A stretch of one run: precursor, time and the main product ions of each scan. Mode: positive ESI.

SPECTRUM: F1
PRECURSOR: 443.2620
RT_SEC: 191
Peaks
309.208 (0.25)
323.226 (1.00)
341.234 (0.02)
383.248 (0.20)
383.281 (0.06)
443.256 (1.00)

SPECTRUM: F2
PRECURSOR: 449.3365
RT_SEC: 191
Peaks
59.064 (0.52)
104.993 (0.04)
307.244 (0.02)
315.226 (0.04)
348.201 (0.02)
367.284 (0.62)
389.260 (0.19)
414.328 (0.02)
431.336 (0.03)
432.323 (0.02)
432.358 (0.06)
449.338 (1.00)

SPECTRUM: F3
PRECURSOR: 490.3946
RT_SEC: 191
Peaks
55.057 (0.02)
59.064 (0.01)
83.089 (0.06)
100.112 (0.50)
149.019 (0.02)
211.153 (0.02)
309.243 (0.02)
310.255 (0.04)
313.272 (0.06)
327.300 (0.02)
370.264 (0.03)
389.270 (0.05)
408.320 (0.03)
414.349 (0.15)
414.368 (0.07)
432.340 (0.04)
432.360 (0.08)
434.157 (0.03)
448.272 (0.03)
455.335 (0.07)
455.353 (0.03)
490.391 (1.00)

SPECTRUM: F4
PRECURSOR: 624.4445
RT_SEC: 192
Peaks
165.090 (0.35)
431.389 (1.00)
607.423 (0.14)
624.440 (0.86)

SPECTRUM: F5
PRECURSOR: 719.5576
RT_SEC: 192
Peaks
184.070 (0.04)
301.139 (0.03)
329.242 (0.26)
375.289 (0.06)
413.266 (1.00)
659.290 (0.13)
675.487 (0.22)

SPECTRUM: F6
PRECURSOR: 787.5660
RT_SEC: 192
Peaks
184.072 (0.04)
309.212 (0.12)
383.249 (0.06)
397.294 (0.03)
401.262 (0.03)
443.175 (0.02)
443.262 (1.00)
443.318 (0.04)
443.345 (0.03)
475.288 (0.04)
503.177 (0.06)
635.497 (0.03)
653.495 (0.02)
667.512 (0.17)
668.544 (0.04)
727.503 (0.04)
727.534 (0.11)
727.560 (0.10)
787.559 (0.60)

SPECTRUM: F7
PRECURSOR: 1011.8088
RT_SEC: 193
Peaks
309.205 (0.04)
635.493 (0.02)
667.517 (0.62)
727.453 (0.02)
727.535 (0.08)
951.586 (0.02)
951.664 (0.03)
951.703 (0.07)
951.753 (0.03)
951.815 (0.02)
1011.800 (1.00)

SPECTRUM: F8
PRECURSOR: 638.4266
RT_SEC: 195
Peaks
59.064 (0.18)
353.189 (0.01)
354.191 (0.01)
582.271 (0.02)
621.310 (0.01)
636.399 (0.01)
638.428 (1.00)

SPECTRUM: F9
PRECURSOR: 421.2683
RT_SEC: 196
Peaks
84.081 (0.01)
85.103 (0.01)
88.116 (0.07)
89.059 (0.02)
95.089 (0.02)
113.001 (0.15)
169.027 (0.66)
198.962 (0.02)
222.145 (0.02)
253.250 (0.02)
257.001 (0.02)
295.169 (0.02)
326.037 (0.03)
338.977 (0.02)
339.193 (0.02)
359.205 (0.01)
361.221 (0.02)
363.222 (0.02)
380.307 (0.01)
402.076 (0.01)
403.365 (0.05)
421.271 (1.00)

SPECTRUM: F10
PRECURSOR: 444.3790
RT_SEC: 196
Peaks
59.063 (0.35)
59.090 (0.01)
74.097 (0.05)
88.114 (0.03)
102.130 (0.02)
133.094 (0.02)
315.178 (0.08)
323.221 (0.03)
324.230 (0.18)
345.359 (0.01)
361.186 (0.01)
381.379 (0.02)
383.249 (0.02)
384.255 (0.03)
384.297 (0.02)
391.282 (0.01)
399.260 (0.02)
409.375 (0.02)
427.294 (0.05)
427.312 (0.09)
427.386 (0.04)
444.379 (1.00)

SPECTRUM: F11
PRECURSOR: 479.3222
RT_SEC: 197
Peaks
59.064 (0.04)
88.114 (1.00)
89.117 (0.25)
479.326 (0.12)

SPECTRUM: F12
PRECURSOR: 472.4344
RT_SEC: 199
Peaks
60.083 (0.03)
88.113 (0.04)
100.111 (0.03)
102.129 (1.00)
301.145 (0.02)
413.266 (0.45)
414.272 (0.23)
419.388 (0.06)
437.391 (0.04)
455.406 (0.03)
472.435 (0.69)

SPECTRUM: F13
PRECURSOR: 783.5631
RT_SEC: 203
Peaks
393.298 (1.00)
413.267 (0.40)
783.574 (0.52)

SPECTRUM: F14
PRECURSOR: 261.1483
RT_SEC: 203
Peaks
98.976 (1.00)
99.978 (0.34)
138.998 (0.04)
139.074 (0.07)
140.002 (0.68)
141.001 (0.14)
158.992 (0.44)
159.000 (0.08)
159.030 (0.40)
159.115 (0.04)
159.999 (0.19)
160.039 (0.19)
174.111 (0.08)
201.026 (0.13)
201.055 (0.04)
201.073 (0.25)
226.153 (0.09)
261.151 (0.19)

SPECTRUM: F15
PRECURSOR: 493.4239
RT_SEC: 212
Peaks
60.084 (0.02)
102.128 (1.00)
103.088 (0.04)
103.132 (0.27)
364.174 (0.04)
420.239 (0.02)
476.300 (0.07)

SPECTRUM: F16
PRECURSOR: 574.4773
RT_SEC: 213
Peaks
88.114 (0.03)
119.088 (0.02)
161.135 (0.02)
184.146 (0.03)
277.216 (0.13)
279.231 (0.14)
303.225 (0.02)
373.310 (0.02)
393.289 (0.02)
409.298 (0.03)
455.352 (0.03)
473.365 (0.07)
487.384 (0.02)
521.438 (0.06)
539.445 (0.13)
557.455 (0.82)
574.476 (1.00)

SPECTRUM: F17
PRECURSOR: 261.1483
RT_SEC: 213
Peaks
88.114 (0.18)
98.976 (1.00)
99.979 (0.25)
121.098 (0.05)
139.009 (0.03)
140.004 (0.30)
141.007 (0.23)
158.997 (0.32)
159.028 (0.07)
159.043 (0.06)
159.998 (0.17)
160.039 (0.20)
177.064 (0.03)
178.056 (0.20)
199.057 (0.03)
200.025 (0.05)
201.026 (0.25)
201.060 (0.24)
201.075 (0.12)
219.079 (0.11)
244.135 (0.10)

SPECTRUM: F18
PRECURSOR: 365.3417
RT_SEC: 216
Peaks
57.072 (0.01)
65.036 (0.01)
67.054 (0.06)
81.072 (0.02)
88.113 (0.02)
88.117 (0.04)
99.115 (0.03)
109.103 (0.33)
222.079 (0.03)
237.140 (0.03)
239.234 (0.06)
264.135 (0.08)
264.149 (0.04)
278.180 (0.07)
281.199 (0.02)
282.149 (0.06)
305.325 (0.08)
323.204 (0.05)
347.343 (0.05)
348.251 (0.10)
365.339 (1.00)

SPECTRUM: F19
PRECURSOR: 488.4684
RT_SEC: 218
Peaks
81.076 (0.09)
88.114 (0.73)
97.079 (0.16)
121.066 (0.08)
133.083 (0.12)
163.114 (0.13)
165.099 (0.29)
329.234 (0.18)
359.204 (0.43)
359.219 (0.14)
471.336 (1.00)
488.474 (0.56)

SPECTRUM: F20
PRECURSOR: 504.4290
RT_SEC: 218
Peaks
59.062 (0.04)
59.068 (0.03)
71.089 (0.04)
88.113 (0.14)
119.085 (0.08)
133.065 (0.26)
149.024 (0.23)
174.120 (0.07)
187.147 (0.10)
205.118 (0.08)
279.157 (0.09)
327.298 (0.09)
337.214 (0.16)
353.209 (0.05)
391.285 (0.57)
428.349 (0.22)
428.367 (0.58)
428.387 (0.12)
446.377 (0.92)
469.346 (0.33)
487.355 (0.06)
504.422 (1.00)

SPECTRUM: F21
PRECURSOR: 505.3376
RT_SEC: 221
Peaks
59.063 (0.15)
88.113 (0.01)
114.087 (0.01)
115.086 (0.04)
133.066 (0.02)
134.069 (0.01)
145.105 (0.01)
149.022 (0.01)
187.146 (0.01)
338.222 (0.03)
385.197 (0.01)
392.289 (0.01)
422.209 (0.01)
429.367 (0.04)
445.371 (0.01)
447.362 (0.02)
447.390 (0.01)
463.273 (0.01)
470.357 (0.02)
487.418 (0.01)
488.275 (0.03)
505.339 (1.00)

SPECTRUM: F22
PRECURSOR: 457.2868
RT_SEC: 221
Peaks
88.113 (0.07)
155.031 (0.13)
173.039 (0.13)
285.168 (0.21)
289.099 (0.09)
311.119 (0.04)
337.242 (0.40)
345.164 (0.19)
345.948 (0.03)
397.294 (1.00)
401.224 (0.62)
401.249 (0.02)
416.259 (0.06)
416.281 (0.03)
416.302 (0.02)
457.284 (0.95)

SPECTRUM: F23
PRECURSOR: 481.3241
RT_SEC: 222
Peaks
88.113 (0.27)
89.114 (0.11)
89.124 (0.03)
112.998 (0.02)
169.026 (0.19)
187.037 (0.02)
253.246 (0.03)
327.290 (1.00)
394.250 (0.04)
413.265 (0.08)
421.244 (0.02)
421.267 (0.40)
446.379 (0.02)
463.324 (0.13)
463.409 (0.08)
464.362 (0.05)

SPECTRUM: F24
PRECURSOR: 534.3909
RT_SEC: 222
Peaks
81.071 (0.03)
84.084 (0.03)
88.113 (0.53)
89.061 (0.02)
119.085 (0.02)
143.121 (0.07)
143.156 (0.03)
144.117 (0.11)
229.148 (0.02)
362.195 (0.04)
397.040 (0.11)
439.124 (0.03)
439.144 (0.11)
474.291 (0.05)
474.311 (0.09)
516.444 (0.05)
534.395 (1.00)

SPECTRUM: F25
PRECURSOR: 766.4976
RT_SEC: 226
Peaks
102.128 (0.01)
184.072 (0.10)
219.176 (0.01)
368.166 (0.01)
376.328 (0.01)
413.265 (0.01)
530.255 (0.01)
530.284 (0.01)
548.266 (0.01)
548.286 (0.01)
581.543 (0.02)
583.436 (0.01)
642.767 (0.02)
725.200 (0.02)
766.491 (1.00)

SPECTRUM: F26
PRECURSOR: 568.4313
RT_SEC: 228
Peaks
88.113 (0.25)
156.104 (0.02)
178.124 (0.03)
235.205 (0.07)
270.239 (0.02)
279.232 (0.03)
413.265 (0.10)
413.336 (0.04)
414.271 (0.10)
473.438 (0.02)
487.433 (0.02)
487.453 (0.03)
495.236 (0.03)
497.434 (0.05)
515.454 (0.06)
533.455 (0.14)
533.473 (0.02)
550.433 (0.02)
551.454 (0.03)
551.474 (0.08)
566.630 (0.02)
568.431 (1.00)

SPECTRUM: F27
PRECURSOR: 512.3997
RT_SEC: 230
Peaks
88.112 (0.15)
89.062 (0.11)
133.085 (0.20)
155.069 (0.08)
177.092 (0.08)
177.108 (0.10)
283.177 (0.07)
323.334 (0.08)
327.199 (1.00)
363.325 (0.11)
379.360 (0.13)
389.334 (0.06)
417.335 (0.08)
421.368 (0.41)
430.246 (0.07)
449.350 (0.07)
449.373 (0.08)
459.435 (0.05)
467.370 (0.16)
477.356 (0.17)
495.363 (0.41)
495.403 (0.19)

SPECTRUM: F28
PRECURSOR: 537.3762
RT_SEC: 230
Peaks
69.033 (0.04)
83.050 (0.02)
83.082 (0.02)
88.113 (0.03)
129.055 (0.08)
147.067 (0.07)
148.065 (0.02)
239.234 (0.03)
282.053 (0.04)
311.246 (0.02)
364.187 (0.02)
367.287 (0.02)
385.292 (0.70)
403.309 (0.77)
421.168 (0.04)
429.381 (0.04)
452.154 (0.03)
504.085 (0.04)
519.358 (0.02)
519.403 (0.08)
520.452 (0.03)
537.379 (1.00)

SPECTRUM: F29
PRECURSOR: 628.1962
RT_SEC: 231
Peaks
149.048 (0.02)
207.029 (0.06)
223.063 (0.27)
238.154 (0.04)
241.070 (0.04)
266.998 (0.20)
281.051 (0.17)
297.087 (0.03)
341.018 (0.17)
355.068 (0.85)
371.100 (1.00)
389.118 (0.03)
414.269 (0.04)
429.088 (0.15)
445.120 (0.26)
593.148 (0.04)
611.163 (0.09)
611.320 (0.04)
628.192 (0.74)

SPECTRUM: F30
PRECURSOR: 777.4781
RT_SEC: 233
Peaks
163.111 (0.03)
179.105 (0.07)
217.159 (0.05)
219.174 (0.36)
346.178 (0.03)
413.265 (0.03)
468.214 (0.05)
524.275 (0.15)
536.200 (0.03)
592.272 (0.06)
616.174 (0.03)
630.311 (0.06)
648.326 (0.33)
686.372 (0.08)
704.388 (0.16)
717.341 (0.02)
717.376 (0.03)
733.400 (0.02)
742.441 (0.12)
760.439 (0.02)
760.478 (0.05)
777.478 (1.00)

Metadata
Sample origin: Homo sapiens
This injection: treatment: peak exercise; clinical group: healthy control; material: plasma; method: reversed-phase LC-MS, positive mode, QTOF
Title: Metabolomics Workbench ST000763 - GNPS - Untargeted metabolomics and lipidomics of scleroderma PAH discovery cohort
